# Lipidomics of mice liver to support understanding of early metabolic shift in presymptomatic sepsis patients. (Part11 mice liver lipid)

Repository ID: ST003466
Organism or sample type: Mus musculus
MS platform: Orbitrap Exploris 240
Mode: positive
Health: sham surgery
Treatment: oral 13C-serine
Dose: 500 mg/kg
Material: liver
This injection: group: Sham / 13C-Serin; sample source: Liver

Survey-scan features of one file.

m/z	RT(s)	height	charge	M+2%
885.637	909	2.5e5	1	-
1054.297	910	2.1e6	1	95
819.648	910	4.0e5	1	-
1110.360	910	3.1e5	1	83
1491.010	910	2.7e5	1	-
767.616	910	1.9e5	1	-
1445.944	911	8.5e5	1	43
762.661	911	5.0e5	1	-
835.622	911	3.6e5	1	39
869.663	911	2.3e5	1	-
809.604	911	1.9e5	-	-
1423.964	911	5.3e5	1	47
818.723	911	2.6e5	1	-
1474.339	911	2.5e5	-	-
788.677	912	1.1e6	1	26
1038.357	912	7.2e5	1	91
890.724	912	6.5e5	1	-
864.708	912	6.2e5	1	-
842.721	912	5.9e5	-	-
757.649	912	5.8e5	-	-
856.739	912	5.1e5	1	-
830.723	912	2.9e5	1	-
920.769	912	2.8e5	1	-
710.395	912	2.6e5	-	-
992.883	912	2.5e5	1	-
932.771	912	2.3e5	1	-
1490.319	912	2.3e5	-	-
946.787	912	2.2e5	1	-
590.624	912	2.2e5	-	-
1293.386	913	2.2e6	1	84
1292.385	913	1.6e6	-	-
814.692	913	1.5e6	1	29
599.504	913	8.1e5	1	-
1493.937	913	7.1e5	1	52
371.240	913	6.4e5	1	-
870.755	913	5.5e5	1	19
684.614	913	4.0e5	1	-
838.692	913	3.5e5	1	-
675.591	913	3.2e5	-	-
990.274	913	2.6e5	2	-
1349.448	913	2.6e5	1	82
331.248	913	2.4e5	-	-
760.645	913	2.2e5	1	-
712.682	913	2.0e5	-	-
740.676	913	1.9e5	1	-
936.823	913	4.3e5	1	-
670.634	913	4.3e5	1	-
1487.929	913	4.0e5	1	56
888.765	913	2.5e5	1	-
917.743	914	6.7e5	-	-
958.787	914	2.6e5	1	-
841.246	915	1.1e6	-	-
906.848	915	1.9e5	-	-
841.748	915	1.9e6	2	-
883.758	915	2.2e5	-	-
1466.492	917	1.8e6	1	-
840.707	917	1.2e6	1	-
1493.022	917	9.9e5	1	-
861.636	917	5.8e5	1	-
1438.457	917	5.0e5	1	-
966.756	917	2.8e5	1	-
971.710	917	2.1e5	1	-
1475.985	917	1.9e5	1	-
868.733	917	7.2e5	-	-
845.663	917	6.6e5	1	-
1452.461	917	4.5e5	1	-
1451.457	917	2.6e5	-	-
1491.316	917	2.0e5	1	-
1156.401	918	1.2e6	1	-
1489.318	918	2.3e5	-	-
871.679	919	1.2e6	1	21
1115.300	919	3.2e5	1	61
1114.299	919	2.9e5	-	-
897.773	919	2.3e5	-	-
717.600	919	1.9e5	-	-
916.739	919	8.8e5	-	-
921.695	919	5.5e5	1	20
937.668	919	5.3e5	1	32
712.645	919	3.6e5	1	-
866.723	920	2.0e6	1	-
887.652	920	1.0e6	1	-
1427.372	920	3.9e5	1	88
972.801	920	2.7e5	1	28
1426.370	920	2.5e5	-	-
922.784	921	7.4e5	1	-
1027.282	921	2.6e5	2	-
994.329	922	1.9e5	1	96
942.755	923	1.2e6	1	-
947.710	923	8.0e5	1	-
963.684	923	7.4e5	1	-
998.817	923	4.3e5	1	23
971.788	923	2.1e5	-	-
948.801	923	1.1e6	1	30
820.736	923	2.4e5	1	-
785.607	923	2.0e5	1	-
897.695	924	2.3e6	1	22
913.668	924	1.9e6	1	30
764.676	924	6.3e5	1	18
769.632	924	3.7e5	1	-
1447.960	924	3.5e5	1	49
992.776	924	3.1e5	1	-
934.786	925	1.1e6	1	19
1443.006	925	1.1e6	1	42
984.800	925	3.0e5	1	-
1129.316	925	1.5e6	1	65
1128.316	925	1.3e6	-	-
1366.404	925	8.9e5	1	-
970.786	925	3.4e5	-	-
1184.378	925	2.4e5	1	102
792.702	925	2.3e5	1	-
908.770	926	5.8e5	1	27
1489.943	926	2.1e5	1	62
1473.976	927	1.8e6	1	40
1451.995	927	9.7e5	1	41
832.739	927	4.6e5	1	22
1495.949	927	3.5e5	1	47
790.692	927	1.1e6	1	-
858.755	927	9.4e5	1	20
1112.375	927	3.7e5	1	96
821.663	928	1.6e6	1	18
872.769	928	1.0e6	1	20
844.734	928	9.1e5	1	-
846.753	928	6.0e5	1	18
1495.038	928	4.0e5	1	-
890.723	928	2.5e5	1	-
623.002	928	2.0e5	2	-
837.637	929	1.1e6	1	21
795.647	929	6.2e5	1	-
811.622	929	3.9e5	1	-
1064.792	929	4.8e5	2	-
1064.292	930	2.1e5	-	-
923.710	931	2.1e6	1	-
939.684	931	1.8e6	1	-
974.817	931	1.2e6	1	-
1230.421	931	7.9e5	1	-
960.802	931	7.4e5	1	-
847.678	932	2.1e6	1	17
863.653	932	1.5e6	1	22
989.699	932	2.6e5	1	-
898.784	933	1.5e6	1	27
884.770	933	7.6e5	1	-
968.769	933	4.2e5	1	-
942.755	935	5.0e5	1	-
947.712	935	3.0e5	-	-
910.786	935	2.3e6	1	24
720.873	935	1.9e5	-	-
1440.423	937	4.6e5	1	-
935.785	937	3.6e5	-	-
1101.302	938	3.1e5	2	-
965.700	939	2.6e6	1	35
1000.833	939	1.7e6	1	35
972.801	939	1.3e6	1	-
986.817	939	1.3e6	1	28
1202.334	939	9.6e5	1	-
1445.021	939	3.8e5	1	44
1258.397	939	2.3e5	1	104
830.725	939	1.9e5	1	-
1471.037	939	1.5e6	1	42
1475.990	939	4.1e5	1	50
1454.010	940	2.4e5	1	-
1188.392	941	2.9e5	1	28
1186.394	941	1.9e5	1	-
968.770	941	9.1e5	1	-
973.725	941	4.9e5	1	46
1024.832	941	2.6e5	1	48
1010.817	941	2.1e5	1	40
996.800	941	1.9e5	1	-
989.699	942	4.2e5	1	-
740.676	942	3.8e5	1	-
766.692	943	2.5e5	1	-
216.923	943	2.1e5	-	-
745.628	943	2.0e5	-	-
796.740	943	2.0e5	1	-
856.739	943	3.4e5	1	-
1305.440	944	8.6e5	1	76
1304.439	944	6.6e5	-	-
882.755	944	4.3e5	1	-
887.708	944	2.0e5	1	-
797.663	945	8.9e5	1	16
813.637	945	5.5e5	1	17
906.755	945	2.1e5	1	-
1138.311	945	1.9e5	2	-
792.707	946	1.8e6	1	18
848.768	946	8.5e5	1	18
834.754	946	3.7e5	1	-
941.699	947	2.6e6	1	-
823.678	947	2.4e6	1	18
839.654	947	1.2e6	1	22
947.789	947	1.1e6	-	-
951.742	947	8.6e5	-	-
967.713	947	5.4e5	1	-
1002.847	947	4.9e5	-	-
989.836	947	2.8e5	1	-
976.833	947	2.2e6	1	33
874.782	947	2.2e6	1	17
962.817	947	1.3e6	1	-
860.770	947	8.3e5	1	23
948.800	948	1.6e6	1	-
965.700	949	3.5e5	-	-
991.719	949	2.3e5	1	-
811.104	949	2.0e5	-	-
970.786	949	6.4e5	1	-
1000.832	949	2.5e5	1	-
975.741	949	2.2e5	1	-
1026.848	949	2.1e5	-	-
944.770	950	9.3e5	1	-
949.728	950	4.0e5	-	-
769.566	950	1.9e5	-	-
933.669	951	2.5e5	1	55
868.739	951	1.1e6	1	-
1276.353	951	8.0e5	1	106
1334.418	951	4.1e5	1	49
1332.416	951	2.3e5	-	-
682.178	951	1.9e5	-	-
690.501	951	1.9e5	-	-
873.695	952	2.6e5	-	-
781.582	952	2.0e5	-	-
203.086	953	6.6e5	-	-
910.785	953	5.0e5	1	-
959.684	953	4.0e5	-	-
981.867	953	3.7e5	-	-
964.706	953	2.7e5	-	-
1447.039	953	2.6e5	1	-
496.421	953	2.5e5	-	-
558.422	953	2.4e5	-	-
424.363	953	2.3e5	-	-
754.691	953	2.3e5	1	-
1006.720	953	2.0e5	-	-
895.699	953	1.9e5	-	-
1262.414	953	1.9e5	-	-
960.687	953	5.3e5	1	-
897.889	953	3.7e5	-	-
986.702	953	3.1e5	1	-
694.520	953	2.3e5	-	-
780.709	953	1.9e5	-	-
1175.821	954	3.2e5	2	-
908.769	954	2.7e5	-	-
382.316	954	2.0e5	-	-
227.451	954	2.0e5	-	-
810.755	954	2.0e5	-	-
894.809	954	1.9e5	-	-
742.674	955	2.3e6	1	15
728.659	955	2.2e6	1	15
683.601	955	1.6e6	1	-
1378.457	955	4.9e5	1	-
726.642	955	4.6e5	-	-
514.395	955	2.1e5	-	-
368.425	955	2.1e5	-	-
798.595	955	2.0e5	-	-
1435.522	955	1.9e5	-	-
966.847	955	4.7e5	1	-
806.723	955	3.9e5	1	-
774.567	955	2.3e5	-	-
951.741	956	2.6e6	1	-
1002.848	956	2.2e6	1	35
967.715	956	1.7e6	1	43
988.832	956	1.2e6	1	45
974.817	956	1.1e6	1	-
832.739	957	5.7e5	1	21
837.694	957	2.4e5	1	-
889.805	957	2.0e5	-	-
862.771	958	6.2e5	2	-
722.560	958	4.7e5	-	-
862.270	958	3.6e5	-	-
858.755	959	1.8e6	1	-
863.710	959	9.0e5	1	19
879.684	959	5.5e5	1	24
278.893	959	2.9e5	-	-
721.553	960	9.5e5	-	-
905.699	960	4.8e5	1	25
1212.829	960	2.7e5	2	-
884.770	961	1.5e6	1	-
889.726	961	7.5e5	1	-
216.923	961	2.7e5	-	-
1350.371	962	5.5e5	1	-
1004.864	963	5.9e5	1	47
990.848	963	3.3e5	-	-
1408.435	963	2.3e5	1	-
950.815	963	2.2e6	1	-
964.833	963	1.9e6	1	32
949.804	963	1.3e6	-	-
794.723	963	8.2e5	1	-
953.758	963	8.0e5	1	26
768.708	963	5.7e5	-	-
799.678	963	3.8e5	1	-
970.734	963	3.5e5	1	24
937.800	963	2.2e5	-	-
850.780	964	5.0e5	1	-
824.770	964	3.5e5	-	-
721.579	964	3.0e5	-	-
836.770	964	2.2e5	-	-
841.668	965	1.2e6	1	20
825.694	965	2.3e6	1	17
1453.477	965	3.8e5	1	83
1452.477	965	2.2e5	-	-
862.786	966	1.1e6	1	20
720.533	966	2.4e5	-	-
900.279	967	9.6e5	-	-
899.278	967	6.4e5	-	-
1034.677	967	2.2e5	-	-
901.279	967	1.3e6	-	-
1250.841	967	4.8e5	-	-
897.712	967	3.0e5	-	-
752.562	967	2.6e5	-	-
860.769	967	2.4e5	-	-
731.535	968	2.7e5	-	-
935.683	969	7.1e5	1	51
873.631	969	4.4e5	-	-
570.458	969	3.9e5	-	-
1013.700	969	3.4e5	-	-
227.449	969	2.8e5	-	-
923.730	969	2.8e5	-	-
804.489	969	2.7e5	-	-
811.603	969	2.5e5	-	-
432.280	969	2.4e5	-	-
533.280	969	2.1e5	-	-
716.520	969	2.1e5	-	-
873.684	969	1.2e6	-	-
962.704	969	1.0e6	1	33
913.797	969	9.2e5	-	-
873.863	969	6.5e5	-	-
218.196	969	3.9e5	-	-
961.699	969	3.7e5	-	-
939.698	969	3.2e5	-	-
714.526	969	3.0e5	-	-
224.700	969	2.5e5	-	-
732.544	969	2.2e5	-	-
203.086	970	1.4e6	-	-
968.863	970	1.0e6	1	-
886.785	970	8.1e5	1	-
982.878	970	6.6e5	1	-
526.432	970	5.1e5	-	-
912.800	970	4.4e5	-	-
988.717	970	3.8e5	-	-
388.254	970	3.3e5	-	-
783.727	970	3.1e5	-	-
764.571	970	3.0e5	-	-
600.468	970	2.6e5	-	-
440.358	970	2.3e5	-	-
971.730	971	6.6e5	1	-
760.462	971	2.4e5	-	-
452.395	971	2.4e5	-	-
701.192	971	2.1e5	3	-
476.306	971	2.0e5	-	-
939.815	971	8.2e5	-	-
283.175	971	2.4e5	-	-
426.343	971	2.1e5	-	-
948.801	972	2.0e6	1	-
950.814	972	1.9e6	1	-
952.831	972	1.6e6	-	-
964.833	972	1.6e6	1	-
901.727	972	1.1e6	1	-
1004.863	972	6.4e5	1	-
990.848	972	4.0e5	-	-
710.394	972	2.2e5	-	-
774.690	972	2.1e5	-	-
943.716	973	2.3e6	1	61
917.699	973	7.6e5	1	-
953.758	973	7.3e5	1	-
782.723	973	5.3e5	-	-
969.732	973	5.3e5	1	-
1424.391	973	4.5e5	-	-
572.437	973	1.9e5	-	-
1425.392	973	6.3e5	1	92
808.739	973	2.9e5	-	-
787.677	973	2.4e5	1	-
1287.348	973	1.9e5	2	-
876.799	974	2.1e5	-	-
1100.312	975	2.0e6	2	-
936.789	975	9.5e5	2	-
936.288	975	4.4e5	-	-
705.583	975	4.0e5	1	-
220.935	975	2.1e5	-	-
839.710	975	3.0e5	1	25
860.770	976	1.8e6	1	23
865.726	976	1.1e6	1	19
881.699	976	6.0e5	1	27
278.893	977	2.2e5	-	-
886.786	977	1.3e6	1	-
891.741	977	7.4e5	1	19
907.716	977	4.7e5	1	32
955.772	978	3.7e5	1	24
1006.879	978	3.1e5	1	33
972.751	978	2.0e5	1	-
946.735	979	8.3e5	-	-
912.801	979	3.0e5	-	-
929.757	979	1.9e6	1	26
981.867	979	9.2e5	-	-
967.852	979	4.9e5	-	-
722.583	981	2.2e5	-	-
1137.321	981	1.3e6	2	-
833.748	981	5.7e5	-	-
870.834	981	3.4e5	-	-
827.710	982	1.0e6	1	-
828.791	982	1.0e6	-	-
884.854	982	5.4e5	-	-
855.813	982	5.2e5	-	-
856.818	982	5.0e5	-	-
801.694	982	4.1e5	1	-
843.684	982	4.1e5	1	-
